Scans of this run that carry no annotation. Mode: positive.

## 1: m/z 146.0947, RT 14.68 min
S [>50%]: 80.053	102.068 | M [15-50%]: 73.028	124.081 | W [<15%]: 58.041	74.033	115.075

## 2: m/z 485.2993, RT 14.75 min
S [>50%]: 485.298 | M [15-50%]: 353.220	483.393	483.534 | W [<15%]: 133.087	221.138	243.157	441.275	483.675	483.777

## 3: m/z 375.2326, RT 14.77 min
S [>50%]: 243.154	287.178 | M [15-50%]: 177.114	199.127	221.138	265.167	309.189	346.209	353.718	375.229

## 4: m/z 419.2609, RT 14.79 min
S [>50%]: 221.137	419.259 | M [15-50%]: 199.126	243.155	265.166	287.177	309.190	331.207	353.218	375.230

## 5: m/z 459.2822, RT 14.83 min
S [>50%]: 459.282 | M [15-50%]: 199.125	221.142	364.223	388.843	451.660 | W [<15%]: 89.061	168.111	436.069	445.877

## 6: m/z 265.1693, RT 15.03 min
S [>50%]: 89.060	133.087	232.128	254.139 | M [15-50%]: 131.070	177.082	199.126	205.157	218.960	221.139

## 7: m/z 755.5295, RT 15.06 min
S [>50%]: 73.027	393.246	691.028	694.663	734.699	735.842	740.008	741.046	748.546	750.179

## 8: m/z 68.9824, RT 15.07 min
S [>50%]: 69.071 | M [15-50%]: 68.981	69.033 | W [<15%]: 69.102

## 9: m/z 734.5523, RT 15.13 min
S [>50%]: 113.059	133.088	492.685	551.522	638.199	708.412	718.009	720.026	720.712	732.629

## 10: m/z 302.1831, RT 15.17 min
S [>50%]: 302.182 | W [<15%]: 177.111	188.908	270.955	285.204

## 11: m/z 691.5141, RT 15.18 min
S [>50%]: 691.518 | W [<15%]: 190.121	628.368	666.839	670.502	679.410	686.825	688.346	688.754	689.255

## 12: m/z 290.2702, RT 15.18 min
S [>50%]: 290.273 | W [<15%]: 95.087	145.118	191.183	194.198	257.966	258.964	273.186	273.212	281.347

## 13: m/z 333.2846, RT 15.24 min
S [>50%]: 333.285 | M [15-50%]: 191.180	192.184 | W [<15%]: 70.072	83.083	136.117	154.130	298.246	300.982	318.137

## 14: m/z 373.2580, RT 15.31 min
S [>50%]: 373.257 | W [<15%]: 219.169	308.869	312.895	341.072	341.136	341.158	341.204	355.123	357.747

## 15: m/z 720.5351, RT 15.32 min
S [>50%]: 617.547	694.864	698.423	705.737	708.097	711.721	713.407	716.451	717.352	717.535

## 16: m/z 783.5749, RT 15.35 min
S [>50%]: 783.577 | W [<15%]: 133.087	184.073	763.591	767.710	768.793	770.486	770.530	774.424	774.923

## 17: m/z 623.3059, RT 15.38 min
S [>50%]: 623.307 | W [<15%]: 118.099	243.155	435.701	467.547	601.227	614.481	614.777	619.817	621.720

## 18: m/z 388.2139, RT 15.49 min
S [>50%]: 388.214 | W [<15%]: 324.023	324.968	343.150	371.306	371.766	371.829	372.272	372.765	377.220

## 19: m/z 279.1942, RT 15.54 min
S [>50%]: 149.023	167.036 | M [15-50%]: 57.067	95.084	150.025	189.028	214.917	260.117	261.189	279.195

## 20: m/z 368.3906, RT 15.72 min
S [>50%]: 368.390 | W [<15%]: 130.157	158.879	205.083	287.015	319.036	323.257	337.181	347.959	350.308

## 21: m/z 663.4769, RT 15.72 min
S [>50%]: 663.481 | M [15-50%]: 57.069	495.267	551.330	607.393 | W [<15%]: 127.107	315.162	439.203	497.383	552.328

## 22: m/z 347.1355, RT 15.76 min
S [>50%]: 216.998 | M [15-50%]: 235.010	291.073 | W [<15%]: 57.068	88.113	121.063	129.015	145.012	204.084	210.186

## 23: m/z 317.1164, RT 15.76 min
S [>50%]: 140.983	173.132	262.044	266.935	285.170 | M [15-50%]: 71.047	196.116	218.059 | W [<15%]: 261.042	281.928

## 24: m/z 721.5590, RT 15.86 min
S [>50%]: 721.558 | W [<15%]: 184.069	185.075	293.178	526.331	608.524	638.265	682.173	691.477	711.055

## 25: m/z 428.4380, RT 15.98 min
S [>50%]: 428.439 | W [<15%]: 337.155	340.347	360.336	378.214	396.410	397.170	405.922	411.761	412.757

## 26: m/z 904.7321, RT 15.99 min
S [>50%]: 242.285 | M [15-50%]: 607.390	663.454 | W [<15%]: 71.086	243.282	453.483	551.329	664.460	807.211	846.502

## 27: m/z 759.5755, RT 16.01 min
S [>50%]: 184.075 | M [15-50%]: 185.078 | W [<15%]: 759.575

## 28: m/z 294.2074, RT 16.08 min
S [>50%]: 294.204 | M [15-50%]: 66.030	112.038	153.905	253.923 | W [<15%]: 86.095	109.099	197.887	253.983	266.927

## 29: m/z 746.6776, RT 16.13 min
S [>50%]: 184.074	294.205 | M [15-50%]: 475.462 | W [<15%]: 89.061	293.214	295.205	476.459	605.484	703.466	704.463

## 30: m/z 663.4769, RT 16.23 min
S [>50%]: 495.269	551.330	663.482 | M [15-50%]: 607.394 | W [<15%]: 87.042	89.060	149.021	439.199	497.384	552.338

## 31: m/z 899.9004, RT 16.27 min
S [>50%]: 447.431	475.461 | W [<15%]: 74.060	133.087	184.070	448.431	476.461	476.490	765.022	895.448

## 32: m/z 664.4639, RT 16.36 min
S [>50%]: 496.270	552.333	608.396 | W [<15%]: 57.070	184.072	439.206	440.207	495.265	551.329	609.392

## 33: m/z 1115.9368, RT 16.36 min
S [>50%]: 453.479 | M [15-50%]: 691.515 | W [<15%]: 454.483	495.272	663.483	692.513

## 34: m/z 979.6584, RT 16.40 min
S [>50%]: 317.210	685.436 | W [<15%]: 57.071	117.090	184.072	385.089	453.477	549.433	686.440	913.507

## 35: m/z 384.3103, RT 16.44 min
S [>50%]: 57.071	83.083	204.140	205.124	384.314 | M [15-50%]: 270.160	335.044	336.041	349.240	352.295

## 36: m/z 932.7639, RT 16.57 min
S [>50%]: 270.317 | M [15-50%]: 663.459 | W [<15%]: 271.319	495.268	551.333	607.391

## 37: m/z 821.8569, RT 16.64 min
S [>50%]: 397.416	425.448	754.537 | M [15-50%]: 695.470 | W [<15%]: 146.982	426.453	478.329	502.332	571.473	805.047

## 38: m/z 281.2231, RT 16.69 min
S [>50%]: 53.036	72.080	141.031	147.118	161.135	169.160	220.003	221.213 | M [15-50%]: 96.040	192.976

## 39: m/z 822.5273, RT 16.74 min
S [>50%]: 397.416	425.448	754.539 | M [15-50%]: 146.982	398.421	426.454	695.464 | W [<15%]: 86.097	502.332	571.473

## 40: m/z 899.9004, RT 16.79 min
S [>50%]: 447.430	475.462 | W [<15%]: 425.447	443.137	448.437	476.465	686.448

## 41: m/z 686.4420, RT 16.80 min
S [>50%]: 686.442 | W [<15%]: 375.228	388.058	479.031	497.386	525.418	654.149	668.452	669.526	677.732

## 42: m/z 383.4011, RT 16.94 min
S [>50%]: 83.087	149.092	175.145	351.207	351.246	356.267 | M [15-50%]: 85.103	215.086	321.241	337.223

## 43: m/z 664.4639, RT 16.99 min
S [>50%]: 496.271	552.333	608.397 | M [15-50%]: 495.265	551.330	664.462 | W [<15%]: 184.073	439.204	440.209	607.395

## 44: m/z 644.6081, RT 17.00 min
S [>50%]: 644.607 | M [15-50%]: 307.273 | W [<15%]: 57.072	307.221	360.325	361.332	598.246	626.152	641.209	642.470

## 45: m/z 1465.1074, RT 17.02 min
S [>50%]: 184.074	1465.105 | M [15-50%]: 732.556	733.560 | W [<15%]: 86.101	98.984	185.077	734.560	746.565	818.631

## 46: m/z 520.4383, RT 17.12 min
S [>50%]: 184.074 | M [15-50%]: 138.092	383.353	520.437 | W [<15%]: 57.070	81.069	83.088	99.082	281.055	502.323

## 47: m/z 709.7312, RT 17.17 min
S [>50%]: 285.290	425.449 | W [<15%]: 73.063	86.098	184.074	186.219	285.328	319.191	608.396	664.458

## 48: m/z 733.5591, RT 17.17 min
S [>50%]: 184.074 | W [<15%]: 86.096	185.078	733.560

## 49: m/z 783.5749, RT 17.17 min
S [>50%]: 184.074 | M [15-50%]: 185.077 | W [<15%]: 783.572

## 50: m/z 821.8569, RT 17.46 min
S [>50%]: 821.857 | W [<15%]: 117.088	186.219	341.354	481.291	481.513	754.538	820.228

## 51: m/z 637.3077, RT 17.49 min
S [>50%]: 581.244 | M [15-50%]: 525.184	637.308 | W [<15%]: 64.977	239.047	313.118	337.020	393.087	469.123	470.830

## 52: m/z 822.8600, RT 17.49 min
S [>50%]: 341.354	342.357	481.510	482.514 | M [15-50%]: 754.530 | W [<15%]: 86.097	146.981	503.336	695.466	755.542

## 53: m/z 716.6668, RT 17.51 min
S [>50%]: 376.320	716.664 | W [<15%]: 80.046	375.295	377.324	575.509	683.035	694.429

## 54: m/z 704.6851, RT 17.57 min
S [>50%]: 363.336	364.340 | M [15-50%]: 184.074 | W [<15%]: 86.094	87.098	89.057	166.063	402.152	478.328	497.328

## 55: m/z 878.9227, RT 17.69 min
S [>50%]: 397.415	398.419	481.511	482.514 | W [<15%]: 89.060	177.111	369.383	510.287	769.477	857.009

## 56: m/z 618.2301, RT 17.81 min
S [>50%]: 618.227 | M [15-50%]: 55.998	104.108	295.314	461.285	479.338	584.550 | W [<15%]: 359.169	478.835	486.746

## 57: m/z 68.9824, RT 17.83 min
S [>50%]: 68.950

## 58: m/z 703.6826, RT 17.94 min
S [>50%]: 184.074	335.304	391.369 | W [<15%]: 104.107	133.087	313.321	383.240	391.281	392.371	478.330

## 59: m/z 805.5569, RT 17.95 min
S [>50%]: 805.557 | W [<15%]: 313.275	353.262	397.419	414.244	475.463	602.249	780.543	782.437	800.021

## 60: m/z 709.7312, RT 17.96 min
S [>50%]: 313.322	397.417 | M [15-50%]: 397.272 | W [<15%]: 84.962	184.072	314.319	398.418	497.375	608.401	664.459

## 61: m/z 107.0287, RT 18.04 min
S [>50%]: 107.028 | W [<15%]: 74.931	74.945	75.001	77.019	88.978	90.982	91.004

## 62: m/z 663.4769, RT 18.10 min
S [>50%]: 663.481 | M [15-50%]: 551.327 | W [<15%]: 57.069	171.114	239.230	406.034	495.270	497.385	560.745	607.390

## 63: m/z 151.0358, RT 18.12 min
S [>50%]: 103.016 | M [15-50%]: 84.960	86.963	89.000	133.025 | W [<15%]: 60.985	73.005	90.980	114.969	119.006

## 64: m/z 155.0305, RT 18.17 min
S [>50%]: 123.004	155.031 | W [<15%]: 62.981	84.961	95.008	122.929	124.967	138.943	138.960	145.974

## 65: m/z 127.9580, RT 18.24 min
S [>50%]: 59.031	65.000	71.981	79.011	84.959	96.936	102.974	118.936 | M [15-50%]: 83.010	108.012

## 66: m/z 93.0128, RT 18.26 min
S [>50%]: 93.013 | W [<15%]: 57.020	60.950	62.981	68.981	75.003	84.959	90.955

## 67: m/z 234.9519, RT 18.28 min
S [>50%]: 234.952 | W [<15%]: 83.021	184.903	188.990	193.924	202.955	202.984	203.040	216.976	217.005

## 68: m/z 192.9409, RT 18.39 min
S [>50%]: 84.960	131.008 | M [15-50%]: 56.965	147.006	161.018	174.952 | W [<15%]: 103.012	116.975	133.023	144.946

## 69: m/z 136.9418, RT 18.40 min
S [>50%]: 119.009 | M [15-50%]: 90.948	90.999	104.938	106.946	118.921	118.954 | W [<15%]: 105.011	116.988	117.953

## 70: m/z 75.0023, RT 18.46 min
S [>50%]: 75.003 | M [15-50%]: 58.960

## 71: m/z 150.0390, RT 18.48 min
S [>50%]: 117.972	117.989	119.986	150.039 | M [15-50%]: 84.960	102.949	104.964	119.950	132.028 | W [<15%]: 116.986

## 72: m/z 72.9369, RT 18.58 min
S [>50%]: 72.937 | M [15-50%]: 60.987 | W [<15%]: 55.055	60.965	70.184	70.995

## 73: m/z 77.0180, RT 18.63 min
S [>50%]: 59.030	75.002	77.019 | M [15-50%]: 56.964 | W [<15%]: 59.124

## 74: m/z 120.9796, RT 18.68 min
S [>50%]: 88.952 | M [15-50%]: 56.943	75.003	84.960	89.018 | W [<15%]: 59.008	60.986	70.980	72.987	88.982

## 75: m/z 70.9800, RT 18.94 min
S [>50%]: 70.980 | W [<15%]: 53.037	54.355

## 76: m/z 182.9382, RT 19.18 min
S [>50%]: 136.932	182.940 | M [15-50%]: 84.958	152.929	164.970 | W [<15%]: 118.918	144.963	164.924	165.012	173.930

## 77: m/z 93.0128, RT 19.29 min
S [>50%]: 93.013 | M [15-50%]: 75.003 | W [<15%]: 60.985	63.000	74.930	90.997

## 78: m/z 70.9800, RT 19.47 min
S [>50%]: 70.980 | M [15-50%]: 53.039 | W [<15%]: 56.965

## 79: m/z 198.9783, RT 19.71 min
S [>50%]: 180.948	180.974 | M [15-50%]: 84.959	166.959	173.915 | W [<15%]: 104.960	154.916	162.935	166.985	183.900

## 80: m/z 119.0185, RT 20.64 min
S [>50%]: 101.009 | W [<15%]: 56.943	62.983	74.954	86.958	86.995	87.937	90.904	100.932	119.017

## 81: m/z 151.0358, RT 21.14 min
S [>50%]: 56.941	60.988	86.955	88.912	88.968	103.016	104.997	109.937	119.008	122.946

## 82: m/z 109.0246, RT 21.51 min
S [>50%]: 109.025 | M [15-50%]: 76.928	79.015	80.992 | W [<15%]: 58.953	78.995	80.948	84.961	90.980	95.010

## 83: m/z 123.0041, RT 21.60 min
S [>50%]: 123.003 | M [15-50%]: 90.903	95.007 | W [<15%]: 62.982	78.950	86.992	92.989	104.968	105.071	108.929

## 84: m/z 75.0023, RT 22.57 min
S [>50%]: 75.003 | M [15-50%]: 60.002	60.983

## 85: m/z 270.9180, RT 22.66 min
S [>50%]: 270.919 | M [15-50%]: 252.907	252.947 | W [<15%]: 196.861	196.920	224.937	234.937	238.907	252.881	253.144

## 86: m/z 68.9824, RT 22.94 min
S [>50%]: 68.982 | M [15-50%]: 56.963

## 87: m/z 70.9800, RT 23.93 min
S [>50%]: 70.982 | M [15-50%]: 55.980	56.966	68.964 | W [<15%]: 51.354

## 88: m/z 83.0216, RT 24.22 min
S [>50%]: 55.054	77.975 | W [<15%]: 77.997

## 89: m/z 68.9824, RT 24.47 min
S [>50%]: 59.470 | M [15-50%]: 68.983 | W [<15%]: 59.498

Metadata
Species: Mus musculus
MS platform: 6545 Q-TOF LC/MS
Study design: Bronchoalveolar lavage fluid from mice with or without induced acute respiratory distress syndrome was analysed by untargeted metabolomics. ARDS mice were treated with engineered extracellular vesicles carrying IL-10 or IL-4, and compared with sham-treated and LPS-only mice and with healthy controls.
Preparation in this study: BALF extracted with chloroform-methanol-water (1:3:1); LC-MS/MS on Agilent 6545 Q-TOF, Poroshell 120 SB-C18 column (2.1 x 100 mm, 2.7 um), positive electrospray.
Health: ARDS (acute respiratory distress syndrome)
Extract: chloroform-methanol-water (1:3:1)
Treatment: sham
Latitude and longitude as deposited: 40.00 N, 83.02 W
Material: bronchoalveolar lavage fluid
Title: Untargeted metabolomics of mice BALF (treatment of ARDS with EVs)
